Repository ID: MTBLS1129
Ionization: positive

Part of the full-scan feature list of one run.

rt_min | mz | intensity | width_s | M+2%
3.94 | 780.547 | 5.9e3 | 13 | -
3.94 | 655.552 | 5.2e3 | 3 | -
3.94 | 478.328 | 4.7e3 | 19 | -
3.95 | 703.693 | 5.8e3 | 5 | -
3.95 | 288.214 | 1.1e4 | 2 | -
3.95 | 239.966 | 7.6e3 | 9 | -
3.95 | 785.580 | 6.6e3 | 4 | -
3.97 | 782.564 | 9.3e3 | 16 | -
3.97 | 782.558 | 8.4e3 | 4 | -
3.97 | 787.592 | 6.6e3 | 4 | -
3.98 | 890.833 | 5.6e3 | 2 | -
3.98 | 742.670 | 4.4e3 | 2 | -
3.98 | 867.241 | 5.6e3 | 2 | -
3.98 | 780.552 | 4.4e3 | 2 | -
3.99 | 808.572 | 5.1e3 | 5 | -
4.00 | 786.598 | 1.3e4 | 21 | -
4.00 | 783.573 | 4.7e3 | 3 | -
4.01 | 316.051 | 1.6e4 | 2 | -
4.01 | 188.918 | 1.5e4 | 2 | -
4.01 | 231.907 | 1.1e4 | 22 | -
4.01 | 273.951 | 7.2e3 | 8 | -
4.01 | 229.142 | 5.2e3 | 3 | -
4.02 | 841.436 | 5.6e3 | 3 | -
4.02 | 412.777 | 4.6e3 | 30 | -
4.03 | 126.989 | 4.5e3 | 3 | -
4.03 | 787.604 | 6.1e3 | 11 | -
4.06 | 218.151 | 5.1e3 | 7 | -
4.07 | 399.764 | 4.7e3 | 2 | -
4.08 | 758.564 | 9.9e3 | 11 | -
4.09 | 810.596 | 5.9e3 | 15 | -
4.10 | 949.950 | 5.0e3 | 2 | -
4.10 | 218.151 | 4.9e3 | 4 | -
4.13 | 296.114 | 9.9e3 | 2 | -
4.14 | 299.109 | 7.7e3 | 3 | -
4.14 | 788.608 | 5.2e3 | 13 | -
4.14 | 808.579 | 4.7e3 | 5 | -
4.14 | 782.560 | 5.0e3 | 5 | -
4.17 | 236.999 | 6.4e3 | 5 | -
4.17 | 375.232 | 6.1e3 | 2 | -
4.17 | 761.594 | 4.7e3 | 3 | -
